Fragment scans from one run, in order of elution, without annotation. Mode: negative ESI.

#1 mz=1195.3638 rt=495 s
    96.966 : 8
    280.040 : 15
    628.167 : 15
    646.138 : 15
    646.152 : 8
    646.184 : 15
    744.121 : 8
    811.201 : 8
    829.205 : 38
    829.233 : 31
    927.231 : 23
    994.280 : 38
    1012.305 : 100
    1110.285 : 15

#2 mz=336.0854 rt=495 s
    78.958 : 50
    86.021 : 25
    96.973 : 50
    111.006 : 100
    120.012 : 50
    128.034 : 50
    153.062 : 25
    171.066 : 25
    171.081 : 25

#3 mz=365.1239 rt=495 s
    78.959 : 100
    86.024 : 20
    96.969 : 40
    128.032 : 20
    168.034 : 20

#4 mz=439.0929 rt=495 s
    96.969 : 33
    96.976 : 33
    99.055 : 33
    128.032 : 67
    143.046 : 100
    169.059 : 33
    210.088 : 100
    254.079 : 67
    272.079 : 33
    304.057 : 33
    318.053 : 33

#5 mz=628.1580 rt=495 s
    78.958 : 19
    96.969 : 2
    122.983 : 4
    158.921 : 2
    168.043 : 7
    172.933 : 2
    190.952 : 2
    202.950 : 100
    248.010 : 4
    261.206 : 2
    262.027 : 26
    309.086 : 2
    386.014 : 7
    445.092 : 29

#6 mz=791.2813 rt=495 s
    78.958 : 10
    122.984 : 10
    168.042 : 48
    202.954 : 20
    242.076 : 100
    262.020 : 10
    262.038 : 10
    280.028 : 10
    306.053 : 31
    351.106 : 10
    365.127 : 10
    445.094 : 42
    548.188 : 15
    628.145 : 97

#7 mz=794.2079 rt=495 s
    168.038 : 19
    179.047 : 5
    242.076 : 24
    262.011 : 5
    306.043 : 5
    306.087 : 5
    351.077 : 5
    402.976 : 5
    425.066 : 5
    425.089 : 5
    445.086 : 10
    611.136 : 100
    612.130 : 10
    628.128 : 14

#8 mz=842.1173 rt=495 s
    96.970 : 9
    176.934 : 16
    194.945 : 100
    242.082 : 6
    280.035 : 13
    292.927 : 3
    378.011 : 30
    475.986 : 9
    543.064 : 3
    561.067 : 18
    611.129 : 13
    611.157 : 9
    646.152 : 16
    744.144 : 28

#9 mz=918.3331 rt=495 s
    78.960 : 50
    194.937 : 100
    561.070 : 100
    611.143 : 50
    646.177 : 50
    826.246 : 50
    826.803 : 50
    900.311 : 100
    900.336 : 50

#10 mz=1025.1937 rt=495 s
    96.963 : 4
    194.945 : 13
    378.006 : 4
    561.070 : 9
    646.166 : 9
    726.128 : 9
    744.137 : 31
    829.229 : 17
    842.089 : 9
    842.114 : 13
    918.323 : 17
    927.137 : 9
    927.201 : 100
    928.207 : 17

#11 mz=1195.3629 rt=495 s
    96.970 : 3
    194.941 : 3
    280.035 : 6
    646.174 : 6
    744.106 : 3
    811.189 : 3
    811.229 : 6
    829.209 : 6
    842.097 : 3
    918.323 : 3
    927.158 : 3
    994.276 : 14
    1012.296 : 100
    1013.285 : 6

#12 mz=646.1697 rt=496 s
    78.960 : 6
    96.969 : 100
    122.983 : 1
    168.042 : 1
    176.930 : 1
    190.946 : 1
    202.956 : 1
    220.962 : 1
    280.035 : 72
    281.035 : 1
    359.995 : 1
    402.976 : 1
    445.094 : 3
    463.098 : 4

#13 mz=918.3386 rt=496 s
    96.966 : 27
    96.974 : 27
    280.033 : 100
    463.086 : 7
    506.231 : 7
    510.584 : 7
    586.174 : 7
    826.266 : 27
    826.302 : 13
    826.779 : 7
    900.310 : 27
    900.336 : 27
    915.425 : 7

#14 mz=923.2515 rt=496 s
    280.035 : 19
    740.182 : 100
    741.169 : 13
    741.188 : 13
    826.250 : 6
    918.335 : 31
    919.315 : 6
    919.340 : 6

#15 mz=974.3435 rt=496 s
    351.109 : 17
    425.066 : 17
    608.204 : 17
    628.152 : 45
    628.173 : 33
    672.157 : 17
    672.183 : 17
    731.252 : 25
    740.174 : 25
    811.225 : 100
    855.266 : 42
    914.307 : 48
    915.297 : 17
    918.339 : 17

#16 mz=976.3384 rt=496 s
    168.038 : 33
    176.936 : 33
    194.941 : 67
    425.066 : 33
    427.024 : 33
    538.972 : 33
    610.994 : 33
    611.140 : 100
    628.145 : 67
    629.121 : 33
    629.156 : 33
    630.168 : 33
    731.275 : 67
    811.205 : 67

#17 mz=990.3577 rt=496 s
    96.969 : 50
    343.119 : 50
    731.248 : 50
    811.221 : 50
    972.302 : 50
    972.346 : 100
    976.289 : 50
    976.328 : 100

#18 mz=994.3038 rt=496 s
    78.960 : 4
    96.970 : 4
    280.033 : 4
    445.097 : 8
    611.115 : 4
    628.145 : 20
    629.135 : 4
    752.157 : 4
    811.101 : 4
    811.137 : 4
    811.229 : 100
    812.238 : 16
    990.354 : 20
    992.681 : 8

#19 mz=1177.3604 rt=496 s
    176.932 : 5
    280.028 : 5
    811.181 : 10
    811.209 : 15
    994.271 : 37
    1057.236 : 5
    1159.162 : 5
    1177.355 : 100

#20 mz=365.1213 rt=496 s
    78.964 : 100
    96.967 : 25
    168.049 : 50
    182.058 : 25

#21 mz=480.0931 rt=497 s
    78.959 : 100
    96.970 : 50
    111.013 : 50
    128.034 : 50
    158.932 : 50
    176.934 : 50
    191.016 : 50
    221.060 : 50
    282.033 : 50
    306.070 : 50
    351.104 : 50
    444.937 : 50

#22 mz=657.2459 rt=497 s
    282.037 : 33
    290.966 : 33
    542.207 : 33
    657.247 : 100

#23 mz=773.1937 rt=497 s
    304.047 : 14
    306.077 : 14
    383.107 : 7
    401.125 : 21
    417.093 : 7
    433.090 : 7
    433.105 : 7
    435.113 : 7
    435.131 : 14
    467.077 : 14
    611.129 : 21
    611.157 : 14
    740.182 : 100
    741.184 : 14

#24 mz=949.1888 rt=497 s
    216.926 : 15
    280.023 : 15
    280.040 : 23
    399.983 : 15
    565.055 : 39
    583.018 : 15
    583.042 : 41
    740.148 : 15
    740.190 : 31
    740.205 : 15
    748.101 : 90
    766.106 : 100
    931.171 : 23
    949.180 : 39

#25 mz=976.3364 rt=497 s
    194.939 : 2
    194.947 : 3
    280.028 : 2
    611.129 : 2
    611.143 : 3
    611.160 : 2
    630.186 : 2
    733.260 : 2
    766.114 : 2
    813.211 : 2
    861.292 : 3
    958.306 : 5
    958.358 : 3
    976.337 : 100

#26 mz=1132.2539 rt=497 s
    176.934 : 10
    583.032 : 5
    583.049 : 5
    748.082 : 5
    748.105 : 5
    748.116 : 15
    748.143 : 10
    766.114 : 29
    931.167 : 46
    949.180 : 67
    976.333 : 30
    1114.221 : 10
    1114.240 : 10
    1132.257 : 100

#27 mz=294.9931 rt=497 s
    43.003 : 9
    67.018 : 16
    78.954 : 3
    83.010 : 3
    83.019 : 3
    85.030 : 16
    111.010 : 100
    129.014 : 3
    136.991 : 9
    137.007 : 3
    138.989 : 3
    154.997 : 9
    155.017 : 3
    199.002 : 6

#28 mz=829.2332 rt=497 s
    78.955 : 3
    96.970 : 15
    168.038 : 1
    176.943 : 3
    202.950 : 3
    242.085 : 1
    262.022 : 1
    279.152 : 3
    280.035 : 100
    445.077 : 5
    463.101 : 11
    628.142 : 8
    646.156 : 27
    829.234 : 6

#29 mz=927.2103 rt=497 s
    96.974 : 17
    176.934 : 48
    194.941 : 94
    280.033 : 100
    378.014 : 17
    543.061 : 10
    561.077 : 17
    628.153 : 10
    646.149 : 48
    726.132 : 14
    744.133 : 68
    829.189 : 10
    829.230 : 64
    927.197 : 14

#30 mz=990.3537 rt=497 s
    176.934 : 5
    194.949 : 15
    280.031 : 15
    378.008 : 5
    561.101 : 5
    628.128 : 5
    646.117 : 5
    646.149 : 10
    647.171 : 5
    726.125 : 5
    744.102 : 5
    744.148 : 15
    829.242 : 10
    990.350 : 100

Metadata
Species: Homo sapiens
Mass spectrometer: ABI Sciex 6600 TripleTOF
Run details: genotype: circLARP2 knockout; strain: PLC/PRF/5 (PLC) hepatocellular carcinoma cell line; material: Cultured cells; chromatography: HILIC; ACQUITY UPLC BEH Amide (100 x 2.1mm,1.7um)
Project: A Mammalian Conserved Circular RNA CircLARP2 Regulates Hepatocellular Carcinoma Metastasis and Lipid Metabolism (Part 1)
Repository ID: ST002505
